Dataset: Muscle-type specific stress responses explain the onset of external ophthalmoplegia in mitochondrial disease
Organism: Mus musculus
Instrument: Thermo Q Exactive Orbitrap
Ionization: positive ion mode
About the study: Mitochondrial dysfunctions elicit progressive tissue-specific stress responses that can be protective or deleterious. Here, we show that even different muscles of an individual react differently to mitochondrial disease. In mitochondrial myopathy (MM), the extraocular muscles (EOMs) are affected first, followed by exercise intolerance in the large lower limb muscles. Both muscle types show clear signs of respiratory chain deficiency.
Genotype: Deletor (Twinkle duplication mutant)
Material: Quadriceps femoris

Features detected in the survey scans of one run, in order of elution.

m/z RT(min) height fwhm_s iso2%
151.097 6.94 2.0e5 10 -
160.902 6.96 2.6e6 9 -
184.064 6.96 1.8e6 16 -
166.108 6.96 1.6e6 8 -
171.149 6.96 1.1e6 10 -
118.054 6.96 1.1e6 15 -
229.167 6.96 8.9e5 15 -
273.121 6.96 7.8e5 14 -
176.140 6.96 7.6e5 9 -
231.160 6.96 6.2e5 20 -
229.165 6.96 5.8e5 14 -
193.144 6.96 5.0e5 52 -
158.154 6.96 4.9e5 6 -
130.050 6.96 4.1e5 7 -
163.133 6.96 3.9e5 43 -
141.072 6.96 3.8e5 15 -
207.999 6.96 2.6e5 8 -
118.122 6.98 1.3e6 7 -
118.096 6.98 1.3e6 7 -
159.028 6.98 6.2e5 12 -
136.022 6.98 5.2e5 45 -
85.028 6.98 4.1e5 8 -
56.013 6.98 2.5e5 33 -
225.197 6.98 2.3e5 15 -
365.228 6.98 1.9e5 8 -
72.081 6.99 2.1e6 15 -
400.183 6.99 1.3e6 9 -
408.149 6.99 3.8e5 14 -
103.050 6.99 3.6e5 16 -
118.223 6.99 3.4e5 23 -
386.167 6.99 2.6e5 9 -
273.049 7.01 2.4e6 16 -
137.040 7.01 1.2e6 5 -
95.060 7.01 2.2e5 17 -
61.011 7.03 9.8e5 5 -
257.074 7.03 5.6e5 10 -
148.060 7.03 3.4e5 5 -
195.088 7.03 2.8e5 20 -
252.119 7.03 2.8e5 9 -
124.059 7.03 2.3e5 42 -
104.071 7.05 3.0e6 12 -
391.026 7.05 5.9e5 19 -
581.132 7.05 4.7e5 13 -
137.003 7.05 4.7e5 19 -
148.043 7.05 4.2e5 14 -
597.106 7.05 4.1e5 15 -
375.052 7.05 2.3e5 15 -
138.030 7.05 2.0e5 13 -
160.062 7.05 2.0e5 14 -
139.046 7.05 1.8e5 10 -
73.028 7.05 1.5e5 13 -
313.052 7.07 2.8e6 19 -
222.126 7.07 1.6e6 15 -
248.136 7.07 6.0e5 13 -
196.984 7.07 5.1e5 9 -
221.113 7.07 3.1e5 17 -
59.684 7.07 2.1e5 7 -
142.086 7.07 2.1e5 35 -
234.134 7.07 1.9e5 78 -
60.081 7.07 1.7e5 10 -
137.050 7.09 1.7e6 8 -
332.097 7.09 1.6e6 17 -
182.103 7.09 9.6e5 14 -
491.253 7.09 5.4e5 15 -
235.093 7.09 4.9e5 13 -
361.146 7.09 3.8e5 14 -
249.146 7.09 2.7e5 13 -
292.067 7.09 2.7e5 16 -
462.103 7.09 2.5e5 13 -
57.034 7.09 2.4e5 10 -
183.102 7.09 2.3e5 19 -
388.190 7.09 1.8e5 10 -
329.026 7.11 3.0e6 20 -
150.064 7.11 1.7e6 7 -
56.050 7.11 1.2e6 13 -
151.058 7.11 1.2e6 12 -
88.076 7.11 5.4e5 31 -
134.031 7.11 5.1e5 13 -
314.146 7.11 4.7e5 21 -
74.060 7.11 3.9e5 23 -
354.989 7.11 3.6e5 20 -
105.037 7.11 3.2e5 12 -
212.958 7.11 2.9e5 19 -
165.076 7.11 2.4e5 20 -
74.024 7.11 2.4e5 12 -
55.029 7.11 1.6e5 14 -
82.053 7.13 2.6e6 154 -
270.085 7.13 1.3e6 15 -
61.011 7.13 1.3e6 9 -
87.026 7.13 7.2e5 14 -
194.022 7.13 6.0e5 17 -
351.008 7.13 2.5e5 26 -
105.042 7.13 2.4e5 16 -
150.052 7.15 1.5e6 12 -
150.065 7.15 8.9e5 10 -
269.073 7.15 6.9e5 10 -
152.063 7.15 5.5e5 13 -
151.055 7.15 4.8e5 12 -
246.131 7.15 3.7e5 14 -
150.107 7.15 3.6e5 14 -
209.996 7.15 3.5e5 17 -
150.068 7.15 3.4e5 6 -
166.053 7.15 3.0e5 9 -
214.127 7.15 2.9e5 36 -
178.072 7.15 2.8e5 16 -
326.160 7.15 2.7e5 16 -
265.963 7.15 2.5e5 14 -
398.167 7.15 2.5e5 10 -
214.099 7.15 2.4e5 9 -
354.079 7.15 2.2e5 10 -
160.043 7.15 2.0e5 6 -
184.170 7.15 2.0e5 10 -
67.029 7.15 1.9e5 16 -
67.271 7.15 1.8e5 12 -
269.076 7.17 5.7e5 8 -
137.055 7.17 3.6e5 14 -
310.176 7.17 3.5e5 41 -
407.000 7.17 3.5e5 20 -
203.032 7.17 3.0e5 15 -
331.024 7.17 2.5e5 20 -
327.141 7.17 2.3e5 8 -
117.102 7.17 1.6e5 7 -
352.992 7.19 7.1e5 23 -
372.152 7.19 6.2e5 20 -
249.989 7.19 3.7e5 16 -
201.087 7.19 3.3e5 15 -
428.982 7.19 2.9e5 13 -
240.143 7.19 2.3e5 29 -
384.296 7.19 2.0e5 34 -
114.091 7.19 1.9e5 16 -
366.982 7.19 1.8e5 14 -
247.093 7.19 1.6e5 9 -
190.108 7.21 1.4e6 47 -
186.074 7.21 8.5e5 20 -
202.048 7.21 5.8e5 14 -
175.071 7.21 4.4e5 14 -
218.114 7.21 2.8e5 10 -
270.145 7.21 2.2e5 19 -
130.050 7.21 1.8e5 13 -
194.085 7.23 2.3e6 43 -
213.124 7.23 2.3e6 43 -
345.000 7.23 7.9e5 17 -
231.160 7.23 4.8e5 30 -
157.097 7.23 4.0e5 14 -
119.016 7.23 3.8e5 10 -
136.043 7.23 2.9e5 10 -
413.008 7.23 2.8e5 23 -
129.066 7.23 2.5e5 12 -
306.264 7.23 2.0e5 12 -
307.177 7.23 1.9e5 14 -
75.100 7.23 1.9e5 42 -
202.180 7.25 1.8e6 44 -
212.104 7.25 6.6e5 13 -
176.128 7.25 6.1e5 16 -
86.060 7.25 3.7e5 33 -
228.117 7.25 3.2e5 28 -
518.132 7.25 2.5e5 22 -
298.097 7.25 2.5e5 28 -
329.005 7.25 2.4e5 35 -
164.099 7.25 2.2e5 7 -
156.077 7.25 1.9e5 22 -
114.055 7.25 1.8e5 15 -
158.118 7.25 1.7e5 9 -
128.071 7.29 2.9e5 16 -
272.124 7.29 2.6e5 10 -
78.956 7.30 2.7e6 6 -
239.139 7.30 1.5e6 63 -
174.149 7.30 3.9e5 21 -
184.920 7.30 3.3e5 14 -
187.037 7.30 2.3e5 8 -
173.042 7.30 2.2e5 19 -
134.081 7.30 2.0e5 9 -
191.111 7.30 1.8e5 31 -
229.062 7.30 1.7e5 10 -
174.113 7.30 1.6e5 26 -
61.040 7.34 2.3e6 5 -
139.058 7.34 1.7e6 5 -
146.081 7.34 1.0e6 19 -
473.178 7.34 1.7e5 10 -
200.894 7.36 6.4e5 37 -
146.926 7.38 2.5e5 20 -
121.040 7.38 2.2e5 5 -
203.139 7.38 1.5e5 14 -
231.098 7.38 1.5e5 20 -
189.016 7.38 1.4e5 17 -
155.054 7.40 2.1e5 10 -
246.134 7.40 1.5e5 20 -
205.086 7.42 1.9e5 9 -
82.053 7.44 2.6e6 37 -
64.016 7.44 2.1e6 14 -
58.065 7.44 1.6e6 5 -
146.060 7.44 1.6e6 13 -
144.081 7.44 1.4e6 12 -
265.035 7.44 1.1e6 15 -
100.076 7.44 8.9e5 79 -
171.028 7.44 7.5e5 13 -
84.911 7.44 6.6e5 16 -
72.081 7.44 5.6e5 12 -
86.060 7.44 3.9e5 61 -
118.065 7.44 3.5e5 15 -
133.072 7.44 3.1e5 15 -
80.954 7.44 3.1e5 80 -
143.073 7.44 2.8e5 13 -
144.982 7.44 2.8e5 81 -
288.138 7.44 2.7e5 14 -
70.065 7.44 2.4e5 5 -
182.093 7.44 2.0e5 6 -
182.118 7.44 1.9e5 76 -
160.037 7.44 1.8e5 6 -
89.071 7.44 1.6e5 14 -
192.175 7.44 1.5e5 20 -
227.079 7.44 1.5e5 13 -
142.065 7.44 1.4e5 13 -
140.143 7.46 2.2e6 19 -
159.092 7.46 9.0e5 12 -
121.040 7.46 5.2e5 10 -
132.081 7.46 4.3e5 15 -
249.061 7.46 3.4e5 14 -
206.095 7.46 2.2e5 13 -
222.149 7.46 1.8e5 27 -
149.024 7.46 1.7e5 16 -
136.062 7.46 1.7e5 22 -
115.070 7.46 1.5e5 60 -
146.981 7.46 1.4e5 48 -
140.048 7.50 2.7e5 10 -
147.063 7.50 2.1e5 12 -
416.185 7.50 1.9e5 13 -
287.135 7.52 1.9e6 14 -
281.009 7.52 1.3e6 15 12
243.053 7.52 1.3e6 14 -
298.151 7.52 9.7e5 15 -
302.991 7.52 6.0e5 16 -
182.048 7.52 5.1e5 14 -
261.145 7.52 4.3e5 10 -
176.011 7.52 3.6e5 10 -
287.017 7.52 2.7e5 14 -
139.056 7.52 2.5e5 10 -
141.147 7.52 2.4e5 26 -
138.099 7.52 2.3e5 10 -
205.108 7.52 2.2e5 12 -
207.104 7.52 2.2e5 8 -
205.105 7.52 2.1e5 12 -
279.159 7.52 1.7e5 31 -
144.066 7.52 1.5e5 31 -
223.034 7.54 2.7e6 12 -
260.990 7.54 1.7e6 12 7
170.060 7.54 8.4e5 12 -
490.186 7.54 4.8e5 16 -
245.016 7.54 4.0e5 10 -
405.142 7.54 3.8e5 8 -
298.946 7.54 3.5e5 12 -
318.965 7.54 3.2e5 16 -
130.065 7.54 1.9e5 15 -
151.097 7.54 1.8e5 57 -
160.076 7.54 1.6e5 14 -
229.249 7.54 1.6e5 39 -
229.134 7.54 1.6e5 13 -
409.187 7.54 1.5e5 8 -
218.079 7.56 4.2e5 10 -
147.077 7.56 2.8e5 13 -
101.060 7.56 2.0e5 17 -
276.964 7.58 2.3e6 12 16
99.081 7.58 1.4e6 7 -
257.125 7.58 6.7e5 19 -
162.076 7.58 3.0e5 13 -
336.159 7.58 3.0e5 31 -
119.070 7.58 2.9e5 6 -
472.194 7.58 2.4e5 34 -
401.097 7.58 1.7e5 8 -
282.972 7.58 1.7e5 9 -
286.115 7.60 7.4e5 26 -
116.103 7.60 3.5e5 7 -
314.920 7.60 2.8e5 14 -
376.920 7.60 2.3e5 15 -
398.902 7.60 2.0e5 8 -
528.141 7.60 1.6e5 15 -
551.184 7.60 1.5e5 9 -
236.149 7.60 1.4e5 12 -
246.095 7.62 4.2e5 14 -
472.175 7.62 2.7e5 12 -
209.069 7.62 1.8e5 15 -
123.055 7.63 2.4e6 50 -
144.928 7.63 1.6e6 19 -
116.111 7.63 4.9e5 19 -
264.067 7.63 1.8e5 18 -
208.134 7.63 1.5e5 15 -
255.145 7.65 1.7e6 20 -
471.191 7.65 9.9e5 41 -
223.108 7.65 1.7e5 14 -
491.188 7.65 1.4e5 14 -
282.840 7.67 3.4e5 32 -
205.119 7.67 2.4e5 16 -
258.109 7.67 2.0e5 19 -
70.065 7.67 2.0e5 15 -
180.087 7.67 1.7e5 14 -
188.038 7.69 2.5e6 13 5
262.069 7.69 2.1e6 20 -
99.081 7.69 1.9e6 14 -
225.994 7.69 1.6e6 13 -
220.118 7.69 2.8e5 16 -
116.111 7.71 4.1e5 14 -
326.642 7.71 2.8e5 12 -
116.074 7.71 2.0e5 19 -
300.025 7.71 1.8e5 12 -
397.110 7.71 1.5e5 11 -
339.213 7.71 1.4e5 13 -
116.103 7.75 5.1e5 13 -
116.113 7.75 1.9e5 25 -
116.101 7.75 1.6e5 21 -
122.946 7.77 2.9e5 34 -
305.064 7.77 2.2e5 13 -
284.134 7.79 8.5e5 12 -
177.087 7.79 7.6e5 23 -
175.072 7.79 2.5e5 11 -
359.193 7.79 2.5e5 9 -
267.108 7.79 1.4e5 8 -
61.040 7.81 2.3e6 51 -
134.118 7.81 1.9e6 27 -
72.081 7.81 5.0e5 9 -
358.270 7.81 3.4e5 12 -
295.129 7.81 2.8e5 16 -
70.065 7.81 2.8e5 18 -
117.104 7.81 2.7e5 18 -
252.999 7.81 1.6e5 14 -
367.144 7.83 1.6e6 14 7
487.179 7.83 1.3e6 9 -
266.075 7.83 6.2e5 12 -
212.979 7.83 4.3e5 13 -
190.997 7.83 3.7e5 14 -
304.031 7.83 3.6e5 13 -
228.069 7.83 3.1e5 14 -
245.090 7.83 1.7e5 13 -
129.102 7.83 1.6e5 16 -
229.136 7.83 1.5e5 14 -
250.935 7.85 5.6e5 13 -
300.192 7.85 5.5e5 28 -
188.128 7.85 4.7e5 18 -
204.134 7.85 2.9e5 14 -
266.909 7.87 1.7e6 13 23
228.953 7.87 1.3e6 13 14
320.005 7.87 1.2e6 14 20
178.108 7.87 6.8e5 13 -
153.041 7.87 4.4e5 13 -
229.170 7.87 2.6e5 61 -
176.867 7.87 2.3e5 19 -
164.107 7.87 1.5e5 51 -
148.097 7.89 2.3e6 13 -
134.118 7.89 2.1e6 8 -
173.092 7.89 2.1e6 16 -
127.050 7.89 1.1e6 9 -
84.911 7.89 7.8e5 60 -
104.074 7.89 6.9e5 7 -
86.909 7.89 3.5e5 46 -
189.124 7.89 2.2e5 14 -
104.099 7.89 1.9e5 7 -
419.961 7.89 1.6e5 14 -
104.107 7.89 1.5e5 16 -
104.074 7.91 3.0e5 9 -
246.080 7.91 2.9e5 16 -
265.138 7.91 2.5e5 14 -
293.161 7.93 4.1e5 18 -
215.139 7.93 2.8e5 13 -
200.103 7.93 2.4e5 18 -
321.123 7.93 1.6e5 16 -
260.858 7.95 4.6e5 53 -
155.011 7.95 2.6e5 11 -
230.922 7.95 1.6e5 13 -
216.868 7.97 2.2e6 49 -
218.114 7.97 9.6e5 14 -
194.118 7.97 6.6e5 33 -
143.082 7.97 5.6e5 7 -
231.160 7.97 5.2e5 53 -
218.866 7.97 5.1e5 42 -
236.099 7.97 4.3e5 32 -
186.185 7.97 4.2e5 30 -
201.087 7.97 2.1e5 15 -
218.175 7.97 1.9e5 26 -
256.070 7.97 1.8e5 14 -
253.130 7.97 1.5e5 14 -
262.856 7.97 1.4e5 39 -
281.153 7.99 4.5e5 12 -
211.119 7.99 2.1e5 14 -
322.858 7.99 1.5e5 15 -
118.082 8.01 8.5e5 5 -
297.156 8.01 3.6e5 18 -
118.052 8.01 2.7e5 7 -
302.980 8.01 1.7e5 9 -
288.007 8.01 1.6e5 37 -
285.156 8.02 5.3e5 12 -
204.087 8.02 3.4e5 15 -
260.053 8.02 2.5e5 18 -
130.086 8.04 3.0e6 5 -
214.091 8.04 1.2e6 26 -
320.989 8.04 2.2e5 13 -
356.218 8.04 2.0e5 11 -
265.024 8.04 1.7e5 9 -
80.050 8.04 1.4e5 13 -
233.991 8.06 5.3e5 13 -
147.048 8.06 4.4e5 12 -
96.081 8.06 3.4e5 11 -
